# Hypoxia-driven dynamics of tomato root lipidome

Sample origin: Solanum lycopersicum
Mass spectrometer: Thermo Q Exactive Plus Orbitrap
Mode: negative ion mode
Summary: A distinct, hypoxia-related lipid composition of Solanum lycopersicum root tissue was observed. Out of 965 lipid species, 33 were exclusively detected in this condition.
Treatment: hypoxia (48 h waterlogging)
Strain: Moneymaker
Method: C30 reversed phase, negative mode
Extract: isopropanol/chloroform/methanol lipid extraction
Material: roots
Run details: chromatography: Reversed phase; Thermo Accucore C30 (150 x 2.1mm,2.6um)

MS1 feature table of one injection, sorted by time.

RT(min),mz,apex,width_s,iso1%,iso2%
14.66,127.039,5.8e4,10,-,-
14.67,112.980,1.3e5,7,-,-
14.68,116.920,3.3e5,2,-,-
14.70,116.919,4.2e5,3,-,-
14.71,113.987,5.3e5,9,-,-
14.71,112.945,1.2e5,7,-,-
14.72,142.928,1.8e5,15,-,-
14.74,548.365,3.6e5,15,-,-
14.75,832.597,2.2e5,13,24,-
14.76,117.935,2.8e5,13,-,-
14.76,112.980,1.8e5,9,-,-
14.76,103.039,1.2e5,55,-,-
14.76,158.990,1.0e5,12,-,-
14.77,549.368,7.0e4,14,22,-
14.78,479.374,8.6e4,12,38,-
14.82,113.925,1.8e5,27,-,-
14.83,117.935,3.7e5,4,-,-
14.83,989.641,1.2e5,13,62,23
14.86,593.351,1.7e5,17,51,-
14.86,113.023,1.5e5,8,-,-
14.87,113.925,2.9e5,4,-,-
14.87,112.980,1.7e5,14,-,-
14.87,813.547,1.3e5,9,29,-
14.87,690.508,1.0e5,11,43,11
14.89,142.928,2.6e5,10,-,-
14.89,118.935,6.0e4,16,-,-
14.91,113.987,5.7e5,10,-,-
14.91,117.935,4.5e5,5,-,-
14.91,117.927,4.1e5,16,-,-
14.91,156.980,3.9e5,16,5,30
14.91,812.545,2.7e5,10,-,-
14.91,117.918,2.3e5,9,-,-
14.91,114.933,1.7e5,16,-,-
14.91,216.879,1.4e5,29,-,-
14.91,160.917,1.2e5,12,-,-
14.91,210.916,6.8e4,13,-,-
14.91,342.855,6.3e4,24,-,-
14.91,189.920,4.1e5,28,-,-
14.91,113.925,3.0e5,5,-,-
14.91,222.878,2.6e5,24,-,-
14.91,101.932,1.9e5,13,-,-
14.91,130.928,1.3e5,13,-,-
14.91,303.898,8.8e4,9,26,-
14.92,118.923,2.3e5,14,-,-
14.92,162.892,8.8e4,14,-,-
14.92,218.877,8.4e4,19,-,-
14.94,258.901,3.2e5,8,-,-
14.94,133.922,2.4e5,16,-,-
14.94,160.973,2.2e5,18,5,-
14.94,220.877,1.8e5,16,-,-
14.94,134.893,1.6e5,11,-,-
14.94,219.878,1.5e5,23,-,-
14.94,145.930,1.5e5,21,-,-
14.94,146.921,1.4e5,10,-,-
14.94,131.914,1.3e5,16,-,-
14.94,200.858,1.3e5,8,-,-
14.94,112.987,1.2e5,30,-,-
14.94,213.910,1.1e5,13,17,-
14.94,190.887,7.2e4,17,-,-
14.94,134.920,7.2e4,12,-,-
14.94,336.855,6.8e4,7,-,-
14.94,199.850,6.3e4,9,-,-
14.95,117.935,4.5e5,4,-,-
14.95,749.534,1.3e5,11,48,-
14.95,224.880,1.0e5,26,-,-
14.95,221.878,9.3e4,18,-,-
14.95,160.978,7.9e4,14,-,-
14.95,259.900,7.7e4,9,-,-
14.95,271.016,7.1e4,23,-,-
14.95,146.926,6.9e4,14,-,-
14.95,160.934,6.4e4,13,-,-
14.95,136.890,6.2e4,8,-,-
14.95,197.962,6.1e4,23,-,-
14.97,112.980,1.7e5,14,-,-
14.97,112.981,1.5e5,7,-,-
14.97,112.945,1.2e5,10,-,-
15.03,754.539,1.4e5,12,48,-
15.03,158.990,1.1e5,4,-,-
15.04,116.920,2.8e5,2,-,-
15.04,113.024,1.2e5,5,-,-
15.04,793.579,9.0e4,12,-,-
15.05,112.944,9.1e4,8,-,-
15.06,792.576,1.8e5,13,-,-
15.06,112.980,1.3e5,7,-,-
15.10,717.527,5.7e5,13,24,5
15.12,112.981,1.3e5,6,-,-
15.13,742.539,5.0e5,24,46,13
15.13,856.607,1.9e5,14,-,-
15.16,113.023,1.1e5,9,-,-
15.17,857.611,9.8e4,13,32,-
15.17,833.601,8.5e4,13,20,-
15.19,113.987,3.9e5,2,-,-
15.19,158.990,8.0e4,7,-,-
15.20,112.980,1.3e5,9,-,-
15.20,583.473,6.4e4,27,-,-
15.20,652.513,3.6e5,12,42,10
15.20,989.641,2.3e5,11,58,22
15.21,814.558,9.3e4,8,57,-
15.22,112.944,1.1e5,4,-,-
15.23,584.526,3.2e5,11,40,-
15.23,116.920,2.2e5,3,-,-
15.23,813.575,8.7e4,12,-,-
15.23,113.987,4.3e5,3,-,-
15.23,112.980,1.5e5,5,-,-
15.23,698.504,6.8e4,8,-,-
15.25,112.981,1.3e5,3,-,-
15.25,145.086,8.1e4,305,-,-
15.27,158.990,9.6e4,14,-,-
15.28,113.987,4.3e5,4,-,-
15.29,116.919,3.7e5,6,-,-
15.29,820.598,1.6e5,11,-,-
15.29,113.023,1.3e5,4,-,-
15.33,180.972,9.0e4,19,-,-
15.34,623.504,1.2e5,7,40,-
15.35,112.980,1.3e5,6,-,-
15.35,863.565,6.9e4,9,-,-
15.36,117.935,3.3e5,5,-,-
15.36,705.512,6.9e4,7,45,-
15.36,661.505,6.2e4,6,55,-
15.36,977.641,6.2e4,12,-,-
15.39,113.987,4.2e5,6,-,-
15.39,342.855,1.3e5,15,-,-
15.39,197.962,1.1e5,12,-,-
15.39,261.914,8.8e4,15,-,-
15.39,341.857,8.8e4,14,-,-
15.40,113.925,2.4e5,6,-,-
15.41,294.950,9.2e4,11,9,-
15.42,116.920,5.7e5,4,-,-
15.42,147.920,7.6e4,364,-,-
15.43,280.898,6.8e4,11,-,-
15.44,113.023,1.2e5,9,-,-
15.45,112.980,1.5e5,7,-,-
15.45,271.016,6.8e4,15,-,-
15.46,117.935,4.4e5,10,-,-
15.48,113.987,4.7e5,5,-,-
15.48,134.893,3.6e5,7,-,-
15.48,142.928,2.3e5,15,-,-
15.48,131.914,1.1e5,15,-,-
15.49,258.901,5.5e5,10,-,-
15.49,113.925,2.9e5,18,-,-
15.49,200.858,1.8e5,11,-,-
15.49,259.900,1.2e5,10,-,-
15.49,158.967,5.9e4,50,-,-
15.52,117.935,4.9e5,7,-,-
15.53,845.610,9.5e4,13,36,-
15.53,475.379,8.2e4,11,-,-
15.56,113.987,5.1e5,3,-,-
15.56,844.607,1.7e5,12,-,-
15.56,121.028,1.7e5,122,-,-
15.56,112.980,1.6e5,19,-,-
15.56,113.024,1.5e5,2,-,-
15.56,131.914,1.2e5,11,-,-
15.56,699.497,6.7e4,51,-,-
15.57,112.946,1.2e5,5,-,-
15.57,158.990,1.1e5,11,-,-
15.61,116.919,4.9e5,4,-,-
15.64,738.507,1.1e5,11,48,-
15.64,158.990,8.4e4,2,-,-
15.64,750.537,6.4e4,13,-,-
15.66,958.681,1.3e5,11,28,-
15.66,749.534,1.3e5,13,-,-
15.68,930.659,1.8e5,12,-,-
15.68,158.990,9.5e4,4,-,-
15.68,146.922,9.4e4,49,-,-
15.70,112.981,1.4e5,16,-,-
15.71,931.662,1.0e5,11,-,-
15.73,768.555,2.5e5,12,52,15
15.77,116.919,5.6e5,5,-,-
15.77,113.925,2.3e5,2,-,-
15.77,112.980,1.4e5,8,-,-
15.80,112.980,1.6e5,12,-,-
15.81,113.987,5.2e5,12,-,-
15.81,113.925,3.5e5,5,-,-
15.81,142.928,3.2e5,12,-,-
15.81,158.990,1.1e5,11,-,-
15.81,134.920,8.1e4,30,-,-
15.84,112.945,1.3e5,8,-,-
15.85,117.935,5.2e5,11,-,-
15.86,730.539,5.8e5,10,43,-
15.90,113.024,1.1e5,9,-,-
15.90,732.546,7.7e4,9,19,-
15.93,158.990,1.0e5,5,-,-
15.94,173.925,8.2e4,84,-,-
15.94,145.049,2.4e5,156,-,-
15.96,113.925,3.6e5,8,-,-
15.96,844.607,2.4e5,14,54,-
15.96,121.028,1.8e5,142,-,-
15.96,589.483,6.6e4,11,54,-
15.96,188.887,6.4e4,52,-,-
15.96,128.034,6.0e4,96,-,-
15.97,117.935,5.2e5,6,-,-
15.97,738.550,8.1e4,12,48,14
15.99,138.018,1.3e5,172,-,-
15.99,547.361,8.4e4,66,-,-
16.00,257.908,9.2e4,71,-,-
16.02,113.987,5.1e5,8,-,-
16.02,666.529,1.7e5,9,36,-
16.02,112.980,1.6e5,9,-,-
16.02,826.560,1.0e5,11,-,-
16.02,712.519,8.3e4,11,67,18
16.03,856.607,2.7e5,12,57,14
16.03,598.541,1.7e5,9,37,8
16.03,112.946,1.2e5,6,-,-
16.03,794.570,6.6e4,11,-,-
16.07,137.023,6.2e4,75,-,-
16.07,833.610,1.2e5,11,27,-
16.07,756.555,7.3e4,11,-,-
16.09,112.944,1.2e5,2,-,-
16.11,832.607,2.2e5,12,-,-
16.11,112.980,1.6e5,11,-,-
16.11,113.987,5.0e5,4,-,-
16.11,113.925,3.8e5,6,-,-
16.11,100.924,1.8e5,27,-,-
16.12,113.023,1.6e5,22,-,-
16.14,112.946,1.1e5,2,-,-
16.14,113.025,7.1e4,5,-,-
16.15,142.928,3.1e5,13,-,-
16.17,113.987,5.3e5,5,-,-
16.17,101.932,2.4e5,54,-,-
16.17,119.923,6.5e4,26,-,-
16.23,814.560,5.7e5,13,57,16
16.23,113.925,3.8e5,8,-,-
16.23,535.415,2.1e5,8,37,8
16.23,117.924,9.0e4,73,-,-
16.25,112.980,1.7e5,15,-,-
16.25,501.395,7.7e4,11,-,-
16.25,158.967,6.9e4,37,-,-
16.27,134.893,4.1e5,12,-,-
16.27,827.591,8.6e4,11,-,-
16.27,158.981,7.5e4,32,-,-
16.28,113.925,3.9e5,2,-,-
16.28,112.944,1.3e5,8,-,-
16.28,201.858,6.3e4,36,-,-
16.29,200.858,2.7e5,41,-,-
16.29,136.890,1.2e5,36,-,-
16.29,330.857,7.7e4,41,-,-
16.29,137.023,6.8e4,110,-,-
16.29,115.915,6.0e4,27,-,-
16.29,845.610,5.8e4,15,33,-
16.30,156.980,5.4e5,136,-,-
16.30,259.900,1.5e5,41,-,-
16.33,112.980,1.7e5,20,-,-
16.34,113.925,3.8e5,8,-,-
16.34,199.850,8.7e4,59,-,-
16.35,142.928,3.5e5,6,-,-
16.35,256.906,8.1e4,35,-,-
16.38,160.934,8.7e4,62,-,-
16.38,335.856,6.6e4,40,-,-
16.39,101.923,6.6e4,79,-,-
16.39,115.915,5.9e4,20,-,-
16.39,113.987,4.8e5,5,-,-
16.39,142.928,3.4e5,2,-,-
16.39,113.023,1.7e5,10,-,-
16.39,134.920,8.0e4,3,-,-
16.44,213.910,2.1e5,69,-,-
16.44,944.674,6.6e4,8,58,28
16.45,117.935,5.4e5,4,-,-
16.45,142.928,3.6e5,9,-,-
16.47,134.920,9.2e4,30,-,-
16.48,585.377,2.7e5,9,35,8
16.48,473.390,1.3e5,9,19,-
16.48,757.558,8.5e4,12,39,-
16.52,756.555,2.0e5,11,-,-
16.52,517.389,1.0e5,9,34,-
16.52,333.856,8.4e4,44,-,-
16.52,102.930,6.5e4,62,-,-
16.53,117.927,5.3e5,97,-,-
16.53,117.918,2.6e5,47,-,-
16.53,130.928,1.6e5,52,-,-
16.53,336.855,1.2e5,41,18,-
16.53,157.049,7.4e4,100,-,-
16.54,117.935,5.1e5,3,-,-
16.56,113.987,5.3e5,8,-,-
16.56,113.925,4.3e5,9,-,-
16.56,145.925,9.1e4,74,-,-
16.56,334.854,8.4e4,41,-,-
16.56,101.940,6.3e4,52,-,-
16.56,338.857,6.1e4,33,-,-
16.57,189.920,4.7e5,76,-,-
16.59,142.928,3.7e5,7,-,-
16.59,112.980,1.8e5,6,-,-
16.59,112.980,1.6e5,9,-,-
16.59,228.905,8.4e4,70,-,-
16.59,156.894,7.3e4,61,-,-
16.59,158.969,6.9e4,17,-,-
16.60,113.023,1.4e5,7,-,-
16.60,112.944,1.1e5,5,-,-
16.60,146.926,8.9e4,66,-,-
16.60,115.915,5.9e4,17,-,-
16.61,146.921,1.8e5,48,-,-
16.63,113.024,7.6e4,2,-,-
16.64,113.987,4.9e5,5,-,-
16.64,100.924,2.1e5,33,-,-
16.64,145.930,1.9e5,237,-,-
16.64,303.898,1.2e5,61,-,-
16.64,190.920,6.4e4,69,14,-
16.65,134.893,2.7e5,4,-,-
16.65,210.916,1.2e5,70,-,-
16.65,744.555,6.1e4,10,47,-
16.68,827.589,7.1e4,10,-,-
16.70,142.928,3.5e5,3,-,-
16.71,112.980,1.5e5,10,-,-
16.71,160.891,7.8e4,63,-,-
16.74,197.962,9.4e4,37,-,-
16.79,113.987,5.6e5,10,-,-
16.79,112.980,1.6e5,17,-,-
16.79,127.039,5.9e4,16,-,-
16.80,991.657,7.6e4,10,71,-
16.82,113.025,7.0e4,9,-,-
16.84,722.555,8.8e4,9,-,-
16.86,756.555,1.3e5,9,47,-
16.87,112.945,1.3e5,14,-,-
16.87,146.922,9.2e4,33,-,-
16.87,654.568,7.0e4,9,-,-
16.87,158.981,6.2e4,25,-,-
16.89,113.925,3.1e5,11,-,-
16.90,112.981,1.5e5,15,-,-
16.91,248.960,3.1e5,11,5,-
16.91,256.906,7.4e4,13,-,-
16.91,280.898,6.6e4,10,-,-
16.92,117.935,5.2e5,20,-,-
16.92,135.893,9.2e4,16,-,-
16.92,749.499,6.3e4,12,-,-
16.93,861.650,3.5e5,18,31,-
16.93,928.634,1.4e5,10,52,18
16.93,976.629,6.8e4,12,-,-
16.93,143.070,6.0e4,43,-,-
16.94,937.533,3.0e5,7,82,44
16.94,113.023,1.3e5,10,-,-
16.94,261.914,9.5e4,13,-,-
16.94,294.950,8.7e4,11,-,-
16.94,341.857,8.5e4,10,-,-
16.94,158.967,6.9e4,8,-,-
16.96,681.512,9.1e4,10,42,-
16.97,974.623,2.3e5,13,59,-
16.98,136.890,2.4e5,15,-,-
16.98,148.918,6.5e4,221,-,-
17.01,113.024,1.2e5,4,-,-
17.08,113.987,4.9e5,10,-,-
17.09,112.980,1.8e5,9,-,-
17.09,714.507,1.8e5,9,56,15
17.11,128.034,7.1e4,56,-,-
17.14,103.039,1.2e5,184,-,-
17.14,212.849,6.3e4,20,-,-
17.15,113.987,5.7e5,7,-,-
17.15,840.575,4.5e5,12,44,-
17.15,113.925,3.2e5,3,-,-
17.15,114.988,1.4e5,243,-,-
17.15,158.967,6.6e4,16,-,-
17.16,113.023,1.6e5,12,-,-
17.17,112.980,1.8e5,16,-,-
17.18,158.990,1.1e5,106,-,-
17.20,333.856,7.8e4,16,-,-
17.21,958.689,6.5e4,10,64,27
17.22,117.918,2.5e5,36,-,-
17.22,114.933,2.4e5,130,-,-
17.22,100.924,2.0e5,79,-,-
17.22,303.898,1.1e5,16,-,-
17.22,160.891,7.9e4,18,-,-
17.22,870.622,7.2e4,11,63,24
17.23,113.925,3.7e5,21,-,-
17.23,101.932,2.5e5,127,-,-
17.23,158.981,5.9e4,15,-,-
17.24,199.850,8.3e4,14,-,-
17.27,160.934,7.8e4,16,-,-
17.29,142.928,3.4e5,25,-,-
17.30,575.392,6.8e4,9,38,-
17.31,117.935,5.8e5,6,-,-
17.31,113.023,1.4e5,4,-,-
17.32,142.928,3.2e5,9,-,-
17.32,257.908,9.4e4,18,-,-
17.33,461.400,2.4e5,11,35,6
17.36,828.576,2.3e5,12,47,-
17.36,745.558,9.8e4,12,34,-
17.36,173.925,7.0e4,25,-,-
17.38,744.555,2.1e5,11,-,-
17.38,112.980,1.6e5,16,-,-
17.38,112.946,1.2e5,3,-,-
17.38,842.586,7.9e4,22,51,17
17.39,113.987,5.6e5,5,-,-
17.41,146.922,9.0e4,45,-,-
17.42,113.023,1.5e5,5,-,-
17.43,515.446,1.2e5,13,50,10
17.43,127.039,5.9e4,5,-,-
17.44,112.980,1.6e5,19,-,-
17.44,112.944,1.3e5,4,-,-
17.45,145.049,2.2e5,77,-,-
17.46,248.960,3.1e5,18,-,-
17.46,112.981,1.5e5,6,-,-
17.47,113.024,1.4e5,5,-,-
17.49,112.946,1.2e5,4,-,-
17.50,113.987,5.3e5,3,-,-
17.50,342.855,8.5e4,18,-,-
17.50,127.039,5.9e4,3,-,-
17.51,294.950,9.4e4,14,-,-
17.54,113.023,1.4e5,3,-,-
17.56,113.925,2.7e5,5,-,-
17.56,844.651,1.5e5,10,50,11
17.56,112.981,1.5e5,17,-,-
17.58,113.023,1.3e5,3,-,-
